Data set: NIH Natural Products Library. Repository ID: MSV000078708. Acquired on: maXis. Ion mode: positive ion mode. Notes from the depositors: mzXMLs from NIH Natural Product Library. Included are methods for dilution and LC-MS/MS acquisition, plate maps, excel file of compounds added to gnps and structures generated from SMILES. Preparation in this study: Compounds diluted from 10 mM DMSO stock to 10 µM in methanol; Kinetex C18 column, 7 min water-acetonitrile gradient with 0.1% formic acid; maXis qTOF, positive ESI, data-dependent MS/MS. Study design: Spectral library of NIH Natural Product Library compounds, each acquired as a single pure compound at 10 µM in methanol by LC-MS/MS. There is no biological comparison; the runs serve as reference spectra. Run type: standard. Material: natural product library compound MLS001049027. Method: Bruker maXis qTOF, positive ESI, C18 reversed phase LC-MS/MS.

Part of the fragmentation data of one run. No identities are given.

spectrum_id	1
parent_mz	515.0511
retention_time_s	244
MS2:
104.0552   16, 120.0415   15, 121.0652   82, 122.0736   14, 130.0670   31, 132.0809   100, 133.0865   34, 162.9703   15,
172.0129   17, 174.0602   18, 194.8797   14, 233.0579   15, 244.0936   17, 304.9868   14, 350.9236   15, 356.1664   14,
386.4575   15, 453.8080   16
$$$$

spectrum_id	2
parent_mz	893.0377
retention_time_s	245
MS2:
107.9690   12, 126.0526   11, 187.0772   14, 282.7961   14, 326.8955   13, 342.1026   12, 413.2657   15, 450.1619   12,
450.1929   19, 453.4773   13, 458.3388   11, 466.1552   100, 467.1589   52, 469.1521   15, 505.2208   12, 538.2112   11,
628.0667   12, 890.4821   13
$$$$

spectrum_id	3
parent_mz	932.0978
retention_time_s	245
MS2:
272.2333   31, 295.0489   40, 442.1439   35, 447.3148   32, 450.1897   100, 452.1866   56, 504.0092   47, 505.2216   54,
506.2336   65, 520.8222   37, 548.8226   31, 598.7933   42, 675.2996   32, 698.3847   34, 806.5043   38, 818.1322   31,
893.3827   31, 902.8184   36
$$$$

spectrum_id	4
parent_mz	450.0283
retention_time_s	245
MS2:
119.0708   31, 173.0402   26, 173.0821   45, 177.9069   26, 182.0281   27, 197.0640   26, 200.0732   29, 254.1290   32,
272.7950   26, 291.1143   100, 292.1225   34, 297.0517   34, 313.1143   34, 330.9597   29, 335.2387   34, 389.8844   27,
432.1734   34, 434.1410   28
$$$$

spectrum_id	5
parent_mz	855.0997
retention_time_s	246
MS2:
104.0572   15, 121.0028   15, 121.0652   100, 122.0682   16, 132.0803   95, 133.0876   26, 138.0926   43, 215.1181   68,
243.1059   15, 263.1200   85, 269.1295   86, 270.1372   21, 271.1408   21, 291.1185   78, 292.1133   22, 390.1046   14,
428.1989   66, 429.1979   35
$$$$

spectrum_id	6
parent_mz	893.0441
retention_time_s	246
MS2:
277.8941   12, 291.1266   12, 315.0189   15, 365.9609   15, 390.9738   11, 450.1848   14, 451.1913   11, 452.0753   12,
456.3722   14, 466.1514   100, 467.1540   25, 468.1601   30, 470.1784   13, 509.9331   13, 547.9322   13, 614.3261   13,
652.9987   13, 776.1044   13
$$$$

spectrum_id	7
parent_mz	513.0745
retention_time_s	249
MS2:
121.0638   100, 130.0708   31, 144.0773   33, 159.0936   25, 163.1940   28, 172.0835   27, 173.1006   30, 174.0902   27,
189.0944   25, 234.1501   27, 274.0887   28, 285.1357   29, 330.1502   39, 331.1520   27, 334.1503   27, 347.1720   26,
389.8966   32, 427.9597   26
$$$$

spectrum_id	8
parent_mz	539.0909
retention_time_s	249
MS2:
109.0305   9, 134.0806   13, 155.0702   12, 164.0774   11, 165.0536   100, 165.0932   12, 166.0558   20, 167.0326   11,
167.0635   9, 170.9965   10, 182.9086   11, 338.8930   10, 341.8856   11, 357.1890   12, 374.2160   10, 393.2165   11,
398.9400   9, 537.2560   14
$$$$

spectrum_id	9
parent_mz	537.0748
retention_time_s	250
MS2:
109.0679   21, 121.0686   21, 121.0993   24, 148.0533   27, 155.8494   22, 158.9305   25, 164.0876   24, 165.0534   100,
165.0887   32, 166.0538   26, 221.9250   25, 239.1313   24, 282.9100   24, 346.1492   21, 397.0938   23, 413.8893   20,
529.9233   20, 535.2559   20
$$$$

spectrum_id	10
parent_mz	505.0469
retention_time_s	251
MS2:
165.0938   93, 180.9517   84, 195.0078   76, 207.0616   91, 212.0893   100, 249.8925   73, 249.9618   71, 271.0101   64,
291.0728   67, 321.1595   44, 323.8623   100, 324.1417   96, 325.9178   98, 346.1606   80, 358.1264   96, 375.1408   84,
410.1244   67, 492.1812   64
$$$$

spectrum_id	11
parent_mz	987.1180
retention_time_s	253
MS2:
107.9692   31, 160.1751   25, 237.0495   20, 244.2990   18, 344.9399   33, 348.1633   27, 358.1455   17, 488.2202   22,
502.9919   17, 505.2216   100, 505.8169   31, 506.2258   77, 507.2173   21, 577.0408   17, 590.1423   20, 651.7345   18,
759.0131   26, 803.9863   18
$$$$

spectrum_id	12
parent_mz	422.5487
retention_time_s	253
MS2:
120.9812   34, 121.0654   23, 122.0716   34, 130.0662   65, 132.0837   100, 143.0782   25, 157.0769   25, 158.9257   39,
197.0141   27, 199.1177   24, 250.9163   28, 259.1096   25, 269.0970   29, 270.1199   26, 295.1824   25, 326.1229   23,
366.0875   25, 389.1665   29
$$$$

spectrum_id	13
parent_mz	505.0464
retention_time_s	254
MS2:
121.0642   69, 130.0666   78, 141.1255   81, 175.9085   69, 199.0276   81, 201.0685   61, 237.0674   97, 238.0724   67,
258.0276   61, 332.9872   79, 337.8533   60, 346.1432   69, 356.8882   67, 372.0017   81, 402.1506   63, 448.1700   66,
451.1453   79, 487.2140   100
$$$$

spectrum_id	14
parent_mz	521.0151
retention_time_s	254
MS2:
107.0528   57, 130.0638   48, 135.0891   65, 150.0612   42, 165.0912   100, 168.0915   49, 174.0918   59, 182.0993   46,
193.0466   59, 227.0450   36, 245.0365   39, 273.8878   40, 290.9538   49, 300.9339   41, 313.0195   38, 341.2310   60,
390.1522   47, 403.2569   37
$$$$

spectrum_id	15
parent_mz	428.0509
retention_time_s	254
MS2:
104.0553   44, 105.0708   43, 118.9689   53, 121.0651   79, 122.0693   37, 130.0659   66, 130.1160   38, 132.0814   100,
144.0748   40, 158.0576   78, 176.0643   37, 177.0216   38, 213.1061   41, 214.0968   38, 261.1064   58, 262.1064   48,
338.1204   38, 425.1154   36
$$$$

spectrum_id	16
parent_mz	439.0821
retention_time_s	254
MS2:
110.1034   39, 120.0830   34, 122.0759   44, 142.0586   33, 146.0597   82, 148.0811   47, 160.0779   32, 164.0673   31,
189.1022   64, 191.1121   54, 217.0971   82, 218.1027   100, 223.1066   45, 223.2196   32, 286.0824   40, 288.1708   62,
290.1837   34, 375.1445   32
$$$$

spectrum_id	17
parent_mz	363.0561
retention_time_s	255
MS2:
105.0708   23, 115.0529   21, 123.1403   26, 130.0615   11, 132.0821   100, 133.0832   45, 142.0681   15, 166.0925   15,
187.0966   34, 202.1083   21, 208.8956   12, 241.1731   12, 245.0646   18, 251.9859   15, 304.0597   23, 318.1461   16,
325.2067   24, 340.2317   16
$$$$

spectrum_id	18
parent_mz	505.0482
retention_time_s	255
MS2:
121.0663   52, 165.0885   63, 181.9569   61, 204.0937   49, 207.9359   65, 237.0634   75, 270.0540   49, 287.7915   62,
295.0896   56, 298.0509   48, 320.1086   50, 342.1784   55, 346.1535   100, 395.1329   50, 434.9296   50, 494.7540   48,
503.0714   62, 503.4063   68
$$$$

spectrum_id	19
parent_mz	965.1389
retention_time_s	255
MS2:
121.0644   100, 132.0811   46, 133.0843   29, 159.0874   14, 187.0868   90, 232.0200   13, 250.1217   19, 307.1455   15,
318.1613   27, 324.1700   40, 325.1700   22, 346.1535   63, 347.1570   25, 438.2177   17, 483.2371   98, 484.2331   45,
485.2289   22, 505.2191   20
$$$$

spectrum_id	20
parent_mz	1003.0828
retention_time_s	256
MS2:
97.0571   19, 253.3176   27, 357.9228   22, 371.0310   19, 372.8696   19, 493.8380   20, 505.2257   91, 506.2387   21,
507.2437   24, 518.2638   20, 521.1929   100, 522.1908   32, 522.2532   19, 523.1807   28, 523.2142   19, 524.1935   29,
737.2106   22, 993.4744   19
$$$$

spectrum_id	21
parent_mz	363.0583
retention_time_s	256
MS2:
130.0604   48, 132.0796   41, 135.8558   48, 141.0734   54, 146.8352   5, 147.0741   45, 151.0787   74, 159.0927   100,
165.0936   35, 187.0881   39, 195.9983   46, 197.0362   37, 302.0258   39, 360.1176   34
$$$$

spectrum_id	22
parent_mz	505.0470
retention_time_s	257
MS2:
107.0262   36, 130.0708   34, 132.0896   46, 144.0631   40, 146.9367   32, 165.0926   39, 190.0976   33, 226.1075   29,
237.0630   100, 238.0648   30, 244.0409   35, 276.0464   32, 297.1244   48, 316.8485   34, 317.8767   46, 346.1526   34,
347.1613   34, 374.1457   38
$$$$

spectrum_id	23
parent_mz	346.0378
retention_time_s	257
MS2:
107.9651   47, 122.0386   46, 130.0664   34, 132.0806   100, 150.0605   18, 153.0817   42, 158.9232   53, 165.0479   32,
165.0990   46, 170.0559   52, 219.0792   46, 249.2984   22, 286.0760   54
$$$$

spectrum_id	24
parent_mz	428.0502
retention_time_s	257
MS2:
115.0531   18, 121.0670   100, 128.9858   25, 130.0648   35, 131.0689   24, 132.0824   46, 133.0900   22, 144.0743   18,
156.0808   19, 167.0560   22, 203.0887   19, 215.1161   18, 259.1192   20, 261.1029   18, 278.9242   22, 336.8667   22,
389.1783   22, 394.8606   19
$$$$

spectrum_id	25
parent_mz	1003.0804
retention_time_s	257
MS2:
99.0180   27, 298.0823   33, 361.9674   24, 431.1572   25, 439.1742   26, 505.2136   47, 521.1868   100, 523.1740   32,
533.7519   24, 555.7834   31, 710.3976   26, 719.7431   30, 733.2668   29, 762.1307   23, 857.6868   25, 863.6541   28,
907.7664   31, 947.9031   25
$$$$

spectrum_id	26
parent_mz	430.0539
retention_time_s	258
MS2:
121.0657   53, 130.0615   35, 132.0810   100, 133.0888   38, 135.0777   21, 144.0809   30, 171.0969   20, 173.1296   19,
181.0750   23, 202.0831   19, 204.1139   20, 227.0811   19, 271.1086   21, 286.9147   20, 366.1254   20, 375.1873   19,
396.9435   21, 402.1829   25
$$$$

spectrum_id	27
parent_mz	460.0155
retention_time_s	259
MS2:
113.9562   18, 121.0640   100, 130.0664   17, 131.0691   15, 132.0807   55, 148.0776   25, 149.0795   15, 155.0430   14,
176.0829   14, 199.1372   13, 207.0588   18, 222.1564   20, 233.2466   15, 310.1284   15, 323.0891   16, 357.2382   15,
385.9221   24, 445.1963   19
$$$$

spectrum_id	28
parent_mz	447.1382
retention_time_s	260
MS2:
105.0504   70, 107.9691   58, 161.9633   96, 173.0955   81, 185.9222   9, 189.1219   70, 190.0344   75, 214.9452   100,
218.0199   72, 218.1080   87, 218.9289   41, 297.1620   68, 415.0849   62, 431.1362   64, 439.1823   64, 445.2131   51
$$$$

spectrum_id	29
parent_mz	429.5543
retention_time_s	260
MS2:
104.9852   22, 109.1012   23, 121.0664   50, 122.0649   22, 130.0616   100, 132.0822   56, 144.0856   31, 145.0825   22,
158.0661   26, 170.1025   24, 263.1230   22, 265.1252   25, 271.1511   24, 318.9135   24, 331.1957   33, 340.1474   22,
386.2310   23, 414.0191   23
$$$$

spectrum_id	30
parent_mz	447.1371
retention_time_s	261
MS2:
102.0853   78, 121.0621   64, 190.0377   67, 191.0372   67, 197.0587   55, 216.9017   60, 218.0299   98, 218.8788   62,
272.0859   52, 281.1088   67, 331.2066   59, 339.2157   55, 349.9293   84, 358.8199   76, 362.7211   100, 364.1021   79,
403.8569   91, 407.1754   55
$$$$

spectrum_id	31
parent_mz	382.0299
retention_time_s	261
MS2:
144.0822   30, 166.7984   28, 185.1103   58, 202.8079   30, 204.2190   15, 209.1173   41, 211.0905   62, 224.0996   50,
225.1000   26, 227.1183   67, 237.1023   39, 238.0954   30, 239.8799   12, 241.3031   14, 255.1044   100, 256.1322   34,
257.1270   35, 327.9403   29
$$$$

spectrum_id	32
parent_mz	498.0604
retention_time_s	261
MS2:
129.0716   41, 130.0630   47, 132.0804   58, 135.0791   100, 136.0834   52, 138.0663   45, 154.0657   38, 157.0145   39,
179.0772   44, 210.2297   57, 245.1021   46, 250.1695   38, 260.1260   66, 264.1313   37, 277.0889   44, 324.0056   43,
338.8639   40, 496.2297   37
$$$$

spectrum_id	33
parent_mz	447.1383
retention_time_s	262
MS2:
102.1254   82, 130.0650   80, 132.0895   90, 156.0681   100, 160.9593   88, 190.0313   96, 203.1084   72, 224.9088   62,
258.9555   90, 284.1366   74, 304.6778   60, 361.2781   70, 370.8242   64, 375.1715   56, 376.8426   60, 387.2250   56,
396.2099   60, 415.0522   62
$$$$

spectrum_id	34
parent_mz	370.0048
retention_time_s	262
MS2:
146.0595   43, 147.0572   40, 148.0654   41, 153.0347   39, 160.0739   47, 172.0783   39, 174.0866   100, 175.1517   63,
188.0668   35, 189.1044   74, 214.9129   50, 217.1012   71, 218.0927   35, 223.1096   38, 235.1166   36, 236.1064   44,
249.0971   38, 267.9585   36
$$$$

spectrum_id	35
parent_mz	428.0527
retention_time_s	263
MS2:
102.0953   63, 107.9732   50, 117.0533   44, 121.0073   34, 121.0636   52, 130.0661   45, 132.0769   100, 133.9649   42,
172.0809   35, 179.0904   47, 199.0894   39, 236.1217   53, 246.9532   44, 256.1161   41, 261.1316   38, 278.1698   37,
359.1289   45, 380.1144   40
$$$$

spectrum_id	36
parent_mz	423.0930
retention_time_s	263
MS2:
106.8449   35, 130.0573   45, 133.0795   39, 160.0843   51, 174.0945   40, 191.1141   52, 210.1082   59, 217.1000   74,
220.9418   55, 235.1044   44, 236.8623   44, 244.1183   38, 252.0206   38, 284.0964   40, 285.9242   37, 288.1671   100,
289.1641   43, 296.1882   45
$$$$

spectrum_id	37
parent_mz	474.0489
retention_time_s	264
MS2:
121.0620   20, 135.0382   26, 180.7776   23, 221.0453   26, 224.1185   31, 239.0580   100, 240.0678   23, 243.0839   27,
258.1331   21, 283.8280   26, 323.1117   25, 343.1564   21, 364.6680   21, 373.0542   29, 390.1530   47, 391.1535   40,
391.1949   26, 472.1347   34
$$$$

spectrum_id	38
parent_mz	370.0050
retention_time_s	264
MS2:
117.0533   22, 133.0657   25, 135.0798   27, 146.0599   45, 160.0755   59, 161.0831   22, 172.0783   38, 175.0964   24,
178.9120   22, 189.1029   50, 190.1049   25, 208.2173   21, 214.9275   21, 217.0950   100, 235.1110   29, 269.0085   27,
345.2168   25, 351.0842   21
$$$$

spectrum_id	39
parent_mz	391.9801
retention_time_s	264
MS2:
98.9703   28, 119.9674   35, 121.0654   100, 123.0409   30, 130.0613   30, 133.0910   40, 136.0833   39, 149.0221   28,
158.9180   31, 165.1013   31, 177.0851   26, 204.1563   26, 208.0909   44, 257.1874   28, 271.1214   31, 272.1153   29,
356.1629   31, 358.8604   41
$$$$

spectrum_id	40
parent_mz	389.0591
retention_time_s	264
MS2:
121.0660   100, 122.0646   14, 129.0738   10, 130.0751   12, 132.0838   11, 149.0381   10, 165.0860   9, 175.0861   11,
176.9527   7, 237.0461   11, 243.0063   8, 273.1373   8, 306.8563   10, 307.1353   8, 342.8173   8, 353.0110   8,
356.1497   12, 387.2171   8
$$$$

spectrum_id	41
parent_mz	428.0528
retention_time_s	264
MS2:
117.0576   44, 121.0661   100, 122.0714   35, 132.0773   99, 146.0573   43, 150.0993   45, 152.0073   73, 155.9563   43,
158.0661   37, 187.0800   38, 229.9209   52, 231.8898   35, 255.9282   36, 306.0167   32, 320.0339   36, 331.2281   29,
341.2456   37, 376.1513   29
$$$$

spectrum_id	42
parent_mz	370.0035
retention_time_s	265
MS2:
116.0563   42, 121.0620   34, 138.0919   34, 146.0669   35, 148.0774   30, 159.0609   38, 160.0773   61, 167.9933   30,
173.0822   26, 174.0920   85, 189.1037   32, 191.1195   34, 200.0790   35, 201.1586   28, 217.0984   100, 220.0904   30,
235.1029   45, 284.9657   27
$$$$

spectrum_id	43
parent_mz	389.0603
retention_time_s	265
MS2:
121.0670   100, 122.0650   32, 129.0556   31, 130.0636   37, 130.0864   33, 156.0780   31, 165.0936   29, 175.0516   31,
177.1089   35, 187.0854   31, 197.0529   43, 214.8807   32, 234.9852   31, 240.0924   30, 248.9650   46, 288.8932   39,
318.9132   37, 356.1380   34
$$$$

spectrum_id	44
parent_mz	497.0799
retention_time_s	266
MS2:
121.0649   33, 122.1462   35, 132.0822   72, 135.0796   100, 136.0693   33, 143.0756   28, 155.1693   33, 159.0912   33,
170.9964   28, 173.1058   30, 202.1026   29, 202.8956   36, 221.1251   30, 254.0879   38, 264.1342   28, 266.1435   37,
352.9137   40, 357.2134   30
$$$$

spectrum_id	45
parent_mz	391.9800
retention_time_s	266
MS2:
104.1344   46, 121.0488   39, 121.0672   100, 122.0714   50, 130.0637   33, 132.0803   30, 149.0292   55, 160.9011   34,
174.9857   46, 175.0832   47, 187.0869   35, 229.1278   60, 240.9721   39, 244.0964   48, 247.0250   44, 279.1359   30,
313.2025   43, 356.1176   36
$$$$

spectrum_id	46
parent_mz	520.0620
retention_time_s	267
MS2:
121.0621   95, 131.0714   73, 151.9902   68, 175.0992   75, 184.0653   68, 187.0720   55, 189.0891   70, 272.0662   58,
285.9109   58, 293.0251   52, 312.2174   70, 326.0365   53, 347.2502   100, 351.7523   67, 356.1031   83, 377.9912   87,
444.0255   53, 473.0535   98
$$$$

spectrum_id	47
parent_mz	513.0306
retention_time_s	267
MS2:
121.0680   100, 159.0672   46, 191.1142   33, 194.0474   32, 197.9930   46, 214.0940   32, 217.0912   41, 227.1261   50,
235.1167   53, 253.1785   32, 260.2994   33, 278.8742   50, 281.1255   36, 285.1038   43, 349.2260   33, 352.1653   50,
359.0273   35, 458.9447   40
$$$$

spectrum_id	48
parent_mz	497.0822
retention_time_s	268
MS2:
117.0627   15, 121.0646   20, 130.0652   38, 131.0659   16, 131.0790   15, 132.0816   100, 133.0853   28, 135.0809   94,
136.0839   26, 159.0926   48, 173.1008   15, 187.0861   34, 188.0915   23, 194.1056   15, 199.0811   15, 265.1480   19,
273.1375   30, 327.3063   19
$$$$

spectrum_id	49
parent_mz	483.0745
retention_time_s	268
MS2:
107.9071   19, 111.0473   25, 121.0641   100, 130.0661   43, 132.0785   26, 133.0853   21, 146.0574   23, 154.0781   21,
159.0952   40, 168.0219   21, 186.1236   56, 187.0867   42, 216.1067   22, 245.1165   20, 251.1369   24, 269.1053   34,
337.8792   22, 381.9211   21
$$$$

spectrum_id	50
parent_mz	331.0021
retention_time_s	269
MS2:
115.0529   35, 121.0642   31, 161.0602   28, 170.9574   31, 172.8571   24, 190.0726   33, 196.8993   7, 197.0083   33,
201.0797   39, 203.0884   34, 214.9420   45, 221.1695   31, 233.0803   100, 241.0590   29, 242.9101   46
$$$$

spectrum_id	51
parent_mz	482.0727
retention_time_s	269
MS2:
115.9491   13, 121.0656   100, 130.0666   52, 131.8242   15, 132.0808   43, 158.0810   12, 169.1034   13, 186.1263   16,
186.1460   17, 213.0641   16, 227.1243   13, 231.0933   13, 253.9008   13, 269.1047   29, 271.1184   16, 274.8437   14,
304.9278   15, 423.2093   14
$$$$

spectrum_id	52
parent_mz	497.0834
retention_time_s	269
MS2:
117.0576   23, 121.0647   42, 132.0811   52, 133.0896   19, 135.0788   100, 136.0857   22, 158.0185   16, 187.0877   39,
188.0803   18, 198.1235   20, 229.0556   23, 264.1407   25, 283.1678   17, 283.8246   18, 298.8865   25, 332.0544   16,
434.0045   23, 487.2085   18
$$$$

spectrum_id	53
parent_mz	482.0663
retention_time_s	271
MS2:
96.9356   14, 121.0658   100, 130.0617   22, 132.0807   31, 157.0717   15, 169.1054   25, 185.0748   12, 186.1281   22,
217.0946   13, 243.0901   15, 257.1096   13, 269.1082   32, 270.1139   29, 284.1265   12, 309.0881   13, 315.1358   15,
379.1681   12, 474.1966   12
$$$$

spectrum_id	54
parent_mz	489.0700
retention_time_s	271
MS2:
103.0507   11, 121.0665   100, 121.1080   12, 122.0688   14, 130.0673   12, 132.0814   44, 133.0816   9, 145.0848   14,
156.0772   14, 156.0954   10, 159.0890   9, 171.0966   19, 187.0849   9, 199.0893   10, 261.0308   9, 266.1436   9,
314.8673   10, 330.1553   12
$$$$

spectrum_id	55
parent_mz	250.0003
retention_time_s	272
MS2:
128.0505   19, 137.0018   6, 142.0680   7, 146.0627   6, 152.0600   8, 165.0722   39, 166.0687   19, 167.0739   8,
180.0825   7, 190.0639   8, 191.0733   100, 192.0798   93, 193.0833   21, 194.1040   6, 220.0774   29, 222.0889   11,
229.7398   6, 248.0666   12
$$$$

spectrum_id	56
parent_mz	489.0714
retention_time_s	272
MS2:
119.9499   7, 121.0648   100, 122.0726   15, 130.0664   12, 132.0810   43, 144.0802   19, 145.0901   6, 158.0560   6,
159.0945   6, 180.0878   6, 186.0713   10, 187.0881   38, 199.0860   16, 208.0535   6, 277.8843   7, 318.1708   7,
330.1562   15, 331.1589   7
$$$$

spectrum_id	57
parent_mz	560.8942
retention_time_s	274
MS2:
166.2001   8, 170.1671   6, 175.0383   7, 179.9728   7, 248.0704   43, 299.9986   7, 312.0053   11, 314.0101   7,
319.7381   8, 330.0186   100, 331.0225   25, 332.0180   52, 333.0172   9, 340.0145   51, 341.0097   17, 342.0103   27,
485.7726   7, 529.8036   7
$$$$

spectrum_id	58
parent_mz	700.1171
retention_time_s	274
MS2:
105.0829   16, 107.9689   10, 113.8434   9, 121.0685   9, 132.0733   9, 134.0694   11, 137.0623   10, 150.0622   10,
151.0736   11, 165.0898   100, 166.1336   12, 313.8578   11, 328.1532   9, 341.0430   11, 344.0045   10, 381.1778   12,
481.2256   10, 582.8148   10
$$$$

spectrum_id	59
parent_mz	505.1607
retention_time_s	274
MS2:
121.0641   84, 132.0857   100, 186.9954   61, 193.0281   63, 194.0886   79, 250.0809   77, 262.1195   80, 265.1053   66,
272.1281   71, 297.1271   68, 314.1999   75, 340.8850   77, 342.1576   79, 345.9304   77, 389.1577   61, 445.4895   73,
467.7949   82, 473.2214   91
$$$$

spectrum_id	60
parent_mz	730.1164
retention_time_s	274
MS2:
105.0707   40, 123.0386   27, 165.0547   100, 176.0561   35, 218.9491   27, 221.1042   29, 261.1216   35, 326.9504   38,
359.1699   31, 370.1801   26, 385.2089   37, 408.9476   31, 554.9144   29, 561.8182   30, 565.1253   33, 579.8252   44,
696.8441   25, 728.4119   32
$$$$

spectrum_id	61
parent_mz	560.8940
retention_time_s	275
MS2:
184.8785   6, 191.0750   10, 205.1012   7, 248.0693   35, 249.0731   14, 250.0765   9, 312.0134   11, 313.0225   7,
314.0145   6, 330.0186   100, 331.0216   20, 332.0183   45, 333.0228   15, 340.0123   49, 341.0187   9, 342.0128   20,
343.0305   7, 495.9981   7
$$$$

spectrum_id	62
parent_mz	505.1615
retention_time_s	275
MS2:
107.9627   76, 132.0801   71, 133.0862   66, 202.9124   67, 242.7516   71, 275.9399   83, 278.7206   76, 282.8962   81,
311.1275   100, 330.1599   62, 342.0139   78, 342.7210   66, 354.3317   62, 382.1614   72, 395.9478   67, 402.9765   88,
429.8469   71, 445.1953   83
$$$$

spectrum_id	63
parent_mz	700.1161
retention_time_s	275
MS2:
107.0485   21, 122.0998   20, 132.0572   28, 133.0586   27, 134.0730   18, 150.0747   20, 158.9754   23, 165.0919   100,
165.9256   22, 166.0974   21, 185.9191   20, 236.9477   18, 263.1321   18, 272.1542   23, 326.1358   23, 428.9850   21,
681.3169   29, 697.4166   21
$$$$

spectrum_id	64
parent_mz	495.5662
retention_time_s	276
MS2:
103.0566   22, 106.0398   23, 121.0655   100, 122.0713   58, 131.0688   29, 132.0808   96, 158.0933   29, 159.0984   24,
241.0862   23, 250.1123   24, 271.1275   24, 295.1314   30, 297.1349   24, 308.2275   27, 335.1620   27, 350.1259   24,
364.8308   24, 473.1476   23
$$$$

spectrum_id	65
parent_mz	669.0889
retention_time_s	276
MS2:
106.0480   30, 121.0648   49, 122.0713   29, 132.0773   100, 144.0794   24, 156.9468   25, 186.0874   27, 187.0927   48,
201.0935   30, 250.1152   32, 277.0883   22, 307.1434   24, 311.0959   21, 329.1156   29, 403.1804   27, 439.8572   23,
496.8051   22, 555.0596   26
$$$$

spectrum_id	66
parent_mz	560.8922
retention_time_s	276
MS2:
115.0699   7, 121.0619   7, 204.0775   9, 248.0707   29, 249.0741   9, 250.0766   13, 282.2673   7, 304.0176   8,
312.0099   11, 313.0085   11, 330.0175   100, 331.0213   12, 332.0179   60, 333.0204   14, 340.0134   38, 341.0089   9,
342.0079   50, 355.0515   8
$$$$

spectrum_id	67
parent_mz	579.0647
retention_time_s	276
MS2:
121.0662   86, 128.0491   100, 137.9983   48, 147.0639   44, 176.1089   41, 183.1345   42, 213.8228   40, 229.0992   50,
242.0762   41, 266.0199   41, 266.9394   41, 268.0689   49, 284.1362   38, 288.9099   39, 337.8638   44, 340.0771   46,
366.1840   99, 397.1766   38
$$$$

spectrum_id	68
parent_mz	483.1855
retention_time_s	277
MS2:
108.1448   30, 115.0784   34, 121.0654   100, 131.0711   32, 132.0856   74, 136.0761   41, 158.0759   31, 159.0906   29,
161.0929   33, 187.0907   40, 201.0569   34, 240.1077   43, 250.1373   41, 271.1506   34, 307.1349   30, 316.1450   57,
364.1432   31, 481.2592   36
$$$$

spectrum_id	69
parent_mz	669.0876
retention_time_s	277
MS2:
105.0686   46, 121.0657   100, 130.0636   40, 132.0814   56, 140.9599   42, 152.9262   42, 187.0864   46, 188.0856   59,
225.0667   50, 232.9211   45, 287.0658   51, 307.1454   39, 379.1522   43, 462.8448   37, 466.8354   40, 471.8845   37,
511.2372   41, 660.8077   39
$$$$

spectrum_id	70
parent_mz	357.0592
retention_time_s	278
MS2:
105.0381   17, 109.0637   11, 119.0036   6, 121.0657   100, 122.0648   16, 130.0706   18, 140.0423   10, 150.9857   12,
177.0109   17, 183.1670   13, 214.0851   20, 234.8694   18, 239.0974   13, 245.9408   15, 248.0772   11, 313.8757   12
$$$$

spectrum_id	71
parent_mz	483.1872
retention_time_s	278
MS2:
117.0899   31, 121.0658   100, 122.0648   25, 130.0638   27, 130.8526   35, 131.0690   31, 132.0827   69, 144.0820   26,
156.0830   29, 158.0585   30, 159.0831   30, 245.1455   37, 280.9417   29, 284.9456   32, 289.0963   28, 305.0773   27,
316.1451   26, 345.1834   39
$$$$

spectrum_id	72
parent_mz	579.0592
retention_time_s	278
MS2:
121.0664   100, 146.0621   54, 173.9763   43, 175.0935   58, 196.0624   42, 229.0972   49, 251.0168   46, 290.0344   49,
303.0782   50, 322.0808   57, 339.1568   47, 378.8503   34, 401.7914   42, 401.8432   43, 406.8779   30, 416.8056   37,
447.0961   30, 563.2869   46
$$$$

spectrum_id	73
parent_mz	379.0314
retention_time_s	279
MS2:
154.1052   72, 155.0579   68, 196.0012   49, 204.0825   64, 210.0998   38, 262.1715   94, 264.8045   100, 285.1374   38,
291.9869   81, 313.0831   40, 375.4261   36
$$$$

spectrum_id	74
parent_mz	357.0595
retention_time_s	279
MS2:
97.0395   21, 115.0551   22, 121.0651   100, 137.0742   8, 168.0580   23, 196.8855   19, 214.0211   26, 220.0995   31,
252.0429   11, 257.9542   11, 266.9398   20, 292.8995   24
$$$$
